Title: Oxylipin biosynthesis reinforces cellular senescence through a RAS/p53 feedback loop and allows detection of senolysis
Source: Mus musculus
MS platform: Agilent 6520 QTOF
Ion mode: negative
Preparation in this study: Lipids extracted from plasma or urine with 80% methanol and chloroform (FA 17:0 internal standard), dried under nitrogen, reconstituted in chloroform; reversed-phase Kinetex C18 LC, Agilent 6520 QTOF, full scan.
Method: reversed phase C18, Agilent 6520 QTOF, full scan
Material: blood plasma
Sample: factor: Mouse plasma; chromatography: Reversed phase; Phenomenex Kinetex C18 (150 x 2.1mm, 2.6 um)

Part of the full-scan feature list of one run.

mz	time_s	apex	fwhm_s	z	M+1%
748.404	1720	1.1e3	19	-	-
817.686	1720	1.1e3	18	-	-
367.342	1721	2.0e3	24	-	-
761.680	1721	1.6e3	12	-	-
564.527	1721	1.5e3	40	-	-
223.155	1721	1.4e3	9	-	-
695.303	1722	2.3e3	11	-	-
215.137	1722	2.0e3	9	-	-
879.637	1722	1.7e3	8	-	-
315.144	1722	1.7e3	31	-	-
719.556	1722	1.7e3	12	-	-
840.575	1722	1.6e3	6	-	-
953.683	1722	1.5e3	13	-	-
1007.759	1722	1.3e3	10	-	-
991.795	1722	1.2e3	7	-	-
1087.824	1722	9.2e2	10	-	-
159.072	1723	2.2e3	16	-	-
565.518	1723	2.0e3	12	-	-
707.588	1723	1.6e3	17	-	-
121.064	1723	1.4e3	23	-	-
139.105	1724	2.3e3	12	-	-
437.414	1724	2.1e3	10	-	-
861.763	1724	1.7e3	22	-	-
89.032	1724	1.3e3	22	-	-
702.560	1724	1.3e3	10	-	-
693.587	1725	1.6e3	11	-	-
809.635	1725	1.6e3	16	-	-
390.309	1725	1.6e3	24	-	-
772.644	1725	1.5e3	12	-	-
439.342	1725	1.4e3	8	-	-
903.748	1725	1.3e3	6	-	-
1133.865	1725	1.1e3	19	-	-
961.811	1725	1.1e3	7	-	-
1057.862	1725	9.2e2	8	-	-
912.592	1726	2.0e3	16	1	84
284.931	1726	2.0e3	9	-	-
1019.791	1726	1.5e3	17	-	-
187.098	1726	1.3e3	11	-	-
1069.777	1726	9.9e2	9	-	-
111.078	1727	2.3e3	34	-	-
549.506	1727	1.8e3	10	-	-
381.340	1727	1.5e3	9	-	-
229.171	1727	1.5e3	10	-	-
755.557	1728	2.2e3	15	-	-
595.493	1728	2.2e3	23	-	-
851.647	1728	2.1e3	15	-	-
287.994	1728	1.9e3	61	-	-
823.646	1728	1.9e3	11	-	-
828.635	1728	1.7e3	28	-	-
883.613	1728	1.7e3	16	-	-
695.558	1728	1.7e3	9	-	-
693.576	1728	1.5e3	10	-	-
947.743	1728	1.5e3	19	-	-
620.596	1729	2.3e3	56	-	-
396.392	1729	1.5e3	11	-	-
807.648	1729	1.4e3	24	-	-
714.608	1729	1.2e3	57	-	-
907.697	1729	1.1e3	15	-	-
1077.854	1729	1.1e3	7	-	-
975.819	1729	9.9e2	9	-	-
639.497	1729	8.8e2	12	-	-
829.649	1730	1.5e3	14	-	-
167.140	1730	1.4e3	12	-	-
717.636	1730	1.2e3	10	-	-
766.558	1730	1.2e3	17	-	-
702.571	1730	1.1e3	16	-	-
687.589	1731	1.9e3	12	-	-
437.409	1731	1.9e3	6	-	-
313.301	1731	1.8e3	14	-	-
441.288	1731	1.5e3	12	-	-
965.710	1731	1.4e3	11	-	-
1091.857	1731	1.3e3	6	-	-
724.313	1731	1.3e3	12	-	-
213.145	1732	2.5e3	11	-	-
159.072	1732	2.4e3	11	-	-
171.100	1732	2.1e3	7	-	-
151.074	1733	1.9e3	34	-	-
205.156	1733	1.4e3	8	-	-
677.581	1734	2.4e3	9	-	-
807.628	1734	2.2e3	9	-	-
801.597	1734	1.9e3	23	-	-
679.585	1734	1.8e3	5	-	-
797.597	1734	1.8e3	6	-	-
837.431	1734	1.8e3	15	-	-
761.627	1734	1.7e3	15	-	-
909.676	1734	1.6e3	13	-	-
734.650	1734	1.4e3	15	-	-
393.297	1734	1.3e3	10	-	-
963.764	1734	1.2e3	4	-	-
325.305	1735	2.1e3	19	-	-
591.537	1735	2.0e3	14	-	-
447.121	1735	1.9e3	36	-	-
634.609	1735	1.5e3	8	-	-
521.449	1735	1.3e3	8	-	-
241.210	1735	1.1e3	10	-	-
425.333	1735	1.1e3	9	-	-
673.558	1735	1.1e3	8	-	-
891.734	1735	1.1e3	12	-	-
843.729	1735	8.3e2	11	-	-
805.613	1736	2.0e3	6	-	-
621.546	1736	1.4e3	10	-	-
163.075	1736	9.9e2	13	-	-
995.074	1736	8.2e2	24	-	-
697.296	1736	8.1e2	11	-	-
763.642	1737	2.1e3	4	-	-
549.522	1737	1.9e3	12	-	-
682.286	1737	1.4e3	15	-	-
269.145	1737	1.4e3	11	-	-
397.310	1737	1.3e3	9	-	-
1001.815	1737	1.2e3	25	-	-
1059.835	1737	1.1e3	9	-	-
825.630	1738	1.5e3	9	-	-
282.251	1738	1.2e3	26	-	-
118.059	1738	1.2e3	81	-	-
221.153	1739	2.2e3	21	-	-
185.086	1739	2.0e3	9	-	-
493.444	1739	1.9e3	13	-	-
579.508	1739	1.7e3	20	-	-
609.494	1739	1.6e3	9	-	-
165.124	1739	1.6e3	21	-	-
645.568	1739	1.5e3	29	-	-
98.035	1739	9.1e2	14	-	-
696.299	1740	2.3e3	37	-	-
779.617	1740	1.9e3	9	-	-
241.140	1740	1.9e3	8	-	-
791.662	1740	1.8e3	30	-	-
828.648	1740	1.7e3	71	-	-
777.662	1740	1.6e3	7	-	-
705.594	1740	1.6e3	9	-	-
760.607	1740	1.5e3	12	-	-
1038.242	1740	1.5e3	15	-	-
921.695	1740	1.5e3	11	-	-
1037.768	1740	1.5e3	24	-	-
1007.760	1740	1.4e3	15	-	-
517.265	1740	1.4e3	12	-	-
951.712	1740	1.4e3	12	-	-
1021.781	1740	1.4e3	24	-	-
1053.776	1740	1.3e3	8	-	-
367.354	1741	1.6e3	6	-	-
735.598	1741	1.6e3	9	-	-
84.013	1741	1.5e3	23	-	-
179.103	1741	1.4e3	9	-	-
169.157	1741	1.2e3	24	-	-
674.645	1741	1.1e3	7	-	-
804.472	1741	1.1e3	12	-	-
924.558	1741	1.1e3	7	-	-
1061.877	1741	1.1e3	8	-	-
841.966	1741	9.8e2	5	-	-
563.523	1742	2.4e3	21	-	-
565.506	1742	1.7e3	7	-	-
748.405	1742	1.2e3	40	-	-
793.642	1742	1.1e3	8	-	-
806.458	1743	1.9e3	70	-	-
749.646	1743	1.8e3	20	-	-
875.726	1743	1.7e3	12	-	-
835.629	1743	1.7e3	24	-	-
905.699	1743	1.6e3	10	-	-
977.770	1743	1.5e3	5	-	-
1039.750	1743	1.5e3	34	-	-
925.673	1743	1.4e3	9	-	-
1075.860	1743	1.3e3	18	-	-
1091.872	1743	1.2e3	11	-	-
243.146	1743	1.2e3	4	-	-
171.066	1744	2.0e3	11	-	-
661.600	1744	1.8e3	14	-	-
888.578	1744	1.4e3	8	-	-
719.607	1745	1.9e3	9	-	-
381.338	1745	1.9e3	12	-	-
295.224	1745	1.5e3	14	-	-
149.059	1745	1.1e3	33	-	-
795.635	1745	9.8e2	24	-	-
830.646	1745	7.9e2	13	-	-
771.642	1746	2.5e3	54	-	-
763.650	1746	2.2e3	10	-	-
880.512	1746	1.8e3	15	-	-
257.937	1746	1.7e3	81	-	-
785.549	1746	1.5e3	12	-	-
924.567	1746	1.4e3	10	-	-
951.721	1746	1.4e3	8	-	-
955.694	1746	1.4e3	15	-	-
1049.809	1746	1.2e3	9	-	-
911.662	1746	1.2e3	9	-	-
549.504	1747	1.5e3	10	-	-
691.600	1747	1.4e3	8	-	-
679.593	1747	1.4e3	6	-	-
466.453	1747	1.2e3	7	-	-
909.707	1747	8.5e2	8	-	-
137.094	1748	2.2e3	270	-	-
211.131	1748	1.9e3	8	-	-
663.600	1748	1.7e3	18	-	-
707.585	1748	1.5e3	9	-	-
676.619	1748	1.2e3	8	-	-
285.269	1748	1.0e3	17	-	-
1122.006	1748	1.0e3	10	-	-
809.624	1749	1.9e3	10	-	-
811.595	1749	1.8e3	12	-	-
495.412	1749	1.8e3	12	-	-
751.588	1749	1.7e3	19	-	-
919.730	1749	1.3e3	10	-	-
1059.854	1749	1.2e3	9	-	-
903.737	1749	1.1e3	7	-	-
937.726	1749	1.1e3	7	-	-
804.596	1750	2.5e3	56	-	-
677.592	1750	1.7e3	23	-	-
625.482	1750	1.5e3	11	-	-
133.054	1750	1.5e3	39	-	-
195.138	1751	2.4e3	11	-	-
101.023	1751	1.9e3	62	-	-
197.135	1751	1.9e3	10	-	-
761.683	1751	1.7e3	14	-	-
709.583	1751	9.4e2	12	-	-
777.636	1752	2.4e3	15	-	-
720.372	1752	2.0e3	116	-	-
947.758	1752	2.0e3	9	-	-
693.584	1752	1.9e3	28	-	-
723.569	1752	1.6e3	6	-	-
837.433	1752	1.4e3	12	-	-
837.646	1752	1.4e3	14	-	-
1107.838	1752	1.1e3	6	-	-
878.728	1752	1.0e3	13	-	-
437.405	1753	1.9e3	11	-	-
565.507	1753	1.7e3	5	-	-
715.603	1753	1.4e3	21	-	-
353.338	1753	1.4e3	13	-	-
1021.763	1753	1.2e3	6	-	-
341.229	1753	1.1e3	9	-	-
989.826	1753	1.1e3	17	-	-
169.157	1753	9.2e2	12	-	-
849.695	1753	9.0e2	8	-	-
764.532	1754	2.2e3	15	-	-
633.603	1754	2.1e3	9	-	-
549.517	1754	1.6e3	10	-	-
605.532	1754	1.5e3	16	-	-
947.793	1754	9.6e2	13	-	-
592.542	1754	9.3e2	8	-	-
682.570	1755	2.3e3	42	-	-
293.176	1755	2.0e3	36	-	-
779.621	1755	1.8e3	18	-	-
977.762	1755	1.5e3	13	-	-
1036.989	1755	1.4e3	12	-	-
991.797	1755	1.4e3	18	-	-
953.697	1755	1.3e3	17	-	-
1103.890	1755	1.1e3	9	-	-
889.752	1755	1.1e3	8	-	-
802.615	1755	9.5e2	16	-	-
664.600	1755	9.3e2	9	-	-
634.612	1756	1.8e3	24	-	-
381.332	1756	1.5e3	14	-	-
781.616	1756	8.7e2	9	-	-
284.931	1757	2.0e3	47	-	-
84.014	1757	1.8e3	17	-	-
707.594	1757	1.3e3	10	-	-
607.499	1757	1.1e3	6	-	-
207.081	1757	9.6e2	10	-	-
1035.800	1757	9.2e2	12	-	-
676.633	1757	8.5e2	8	-	-
709.942	1757	7.9e2	13	-	-
823.639	1758	2.1e3	7	-	-
741.558	1758	1.6e3	16	-	-
961.782	1758	1.6e3	18	-	-
933.750	1758	1.5e3	6	-	-
1105.866	1758	9.9e2	6	-	-
187.096	1758	9.8e2	8	-	-
826.632	1759	1.3e3	27	-	-
719.619	1759	1.2e3	9	-	-
705.603	1760	1.6e3	21	-	-
1112.977	1760	1.2e3	19	-	-
917.746	1760	1.2e3	30	-	-
179.139	1760	1.2e3	21	-	-
135.046	1760	1.1e3	52	-	-
937.723	1760	9.6e2	9	-	-
774.023	1760	8.9e2	9	-	-
997.076	1760	8.0e2	10	-	-
825.638	1761	2.1e3	9	-	-
862.579	1761	2.0e3	14	-	-
973.795	1761	1.4e3	8	-	-
881.636	1761	1.1e3	10	-	-
1103.876	1761	9.1e2	15	-	-
563.513	1763	1.8e3	15	-	-
805.616	1763	1.6e3	8	-	-
535.487	1763	1.5e3	10	-	-
893.726	1763	1.3e3	11	-	-
169.154	1763	9.8e2	9	-	-
1007.782	1763	9.6e2	10	-	-
221.156	1764	2.2e3	9	-	-
81.036	1764	1.7e3	166	-	-
507.464	1764	1.5e3	11	-	-
702.563	1764	1.5e3	27	-	-
509.419	1764	1.4e3	12	-	-
1073.880	1764	8.8e2	6	-	-
386.342	1765	2.2e3	46	-	-
891.741	1765	2.1e3	15	-	-
905.649	1765	1.9e3	7	-	-
772.654	1765	1.8e3	12	-	-
721.587	1765	1.7e3	12	-	-
873.731	1765	1.7e3	11	-	-
737.578	1765	1.6e3	13	-	-
919.743	1765	1.6e3	10	-	-
951.720	1765	1.5e3	15	-	-
945.787	1765	1.5e3	6	-	-
411.312	1765	1.3e3	10	-	-
838.433	1765	1.3e3	12	-	-
1031.816	1765	1.2e3	7	-	-
241.213	1765	1.2e3	18	-	-
748.657	1766	1.5e3	10	-	-
875.739	1766	1.4e3	15	-	-
279.228	1766	1.4e3	7	-	-
236.113	1766	8.7e2	7	-	-
439.324	1766	7.8e2	9	-	-
165.124	1767	1.5e3	22	-	-
165.091	1767	1.5e3	12	-	-
674.640	1767	1.4e3	28	-	-
607.518	1767	1.3e3	6	-	-
521.460	1767	1.2e3	15	-	-
807.643	1767	1.1e3	12	-	-
603.529	1767	8.4e2	12	-	-
418.325	1768	2.6e3	64	-	-
835.641	1768	1.6e3	10	-	-
963.766	1768	1.5e3	12	-	-
864.461	1768	1.4e3	15	-	-
765.609	1768	1.3e3	10	-	-
993.763	1768	1.2e3	11	-	-
802.606	1768	1.0e3	12	-	-
691.602	1769	1.5e3	12	-	-
495.423	1769	1.4e3	8	-	-
523.427	1769	1.2e3	16	-	-
973.815	1769	9.8e2	11	-	-
774.658	1769	9.2e2	9	-	-
987.806	1769	8.9e2	7	-	-
432.339	1769	8.8e2	10	-	-
128.043	1769	8.2e2	7	-	-
664.308	1770	2.4e3	12	-	-
171.065	1770	1.8e3	14	-	-
829.644	1770	1.6e3	13	-	-
565.508	1770	1.5e3	6	-	-
339.319	1770	1.4e3	20	-	-
789.646	1770	1.2e3	11	-	-
846.742	1770	9.3e2	12	-	-
771.607	1771	2.5e3	12	-	-
875.720	1771	2.0e3	13	-	-
880.512	1771	1.8e3	39	-	-
909.699	1771	1.7e3	25	-	-
893.712	1771	1.5e3	11	-	-
760.613	1771	1.4e3	12	-	-
1105.870	1771	1.1e3	6	-	-
297.240	1772	2.4e3	26	-	-
707.584	1772	1.7e3	12	-	-
775.669	1772	1.4e3	30	-	-
1075.886	1772	1.1e3	8	-	-
589.515	1772	8.0e2	18	-	-
675.632	1773	2.0e3	33	-	-
493.448	1773	1.9e3	9	-	-
549.513	1773	1.8e3	6	-	-
758.600	1774	2.4e3	15	-	-
687.591	1774	2.0e3	11	-	-
860.602	1774	1.9e3	15	-	-
947.750	1774	1.9e3	21	-	-
963.746	1774	1.7e3	10	-	-
809.639	1774	1.6e3	15	-	-
735.602	1774	1.6e3	14	-	-
725.553	1774	1.6e3	15	-	-
989.806	1774	1.5e3	14	-	-
271.137	1774	1.5e3	11	-	-
1019.810	1774	1.5e3	18	-	-
867.625	1774	1.5e3	8	-	-
939.706	1774	1.3e3	8	-	-
1017.805	1774	1.3e3	9	-	-
807.635	1775	2.2e3	10	-	-
143.101	1775	2.0e3	8	-	-
607.522	1775	1.4e3	7	-	-
535.479	1775	1.2e3	10	-	-
829.760	1775	1.2e3	28	-	-
689.612	1775	1.2e3	8	-	-
564.517	1775	1.1e3	9	-	-
773.023	1775	1.0e3	36	-	-
1135.905	1775	7.6e2	8	-	-
677.603	1776	1.7e3	15	-	-
84.011	1776	1.4e3	9	-	-
714.611	1776	1.3e3	40	-	-
93.033	1776	1.3e3	45	-	-
98.036	1776	8.3e2	15	-	-
839.586	1777	2.2e3	9	-	-
837.648	1777	1.7e3	6	-	-
791.675	1777	1.6e3	5	-	-
991.786	1777	1.5e3	11	-	-
961.804	1777	1.5e3	14	-	-
1005.788	1777	1.4e3	12	-	-
1021.780	1777	1.3e3	11	-	-
609.494	1777	1.2e3	8	-	-
1051.772	1777	1.1e3	11	-	-
243.141	1777	1.1e3	9	-	-
1089.873	1777	9.7e2	8	-	-
777.656	1778	2.2e3	24	-	-
1035.796	1778	1.3e3	8	-	-
221.151	1779	2.4e3	11	-	-
109.065	1779	2.1e3	148	-	-
241.146	1779	2.1e3	7	-	-
663.593	1779	1.7e3	15	-	-
691.602	1779	1.5e3	10	-	-
282.251	1779	1.5e3	21	-	-
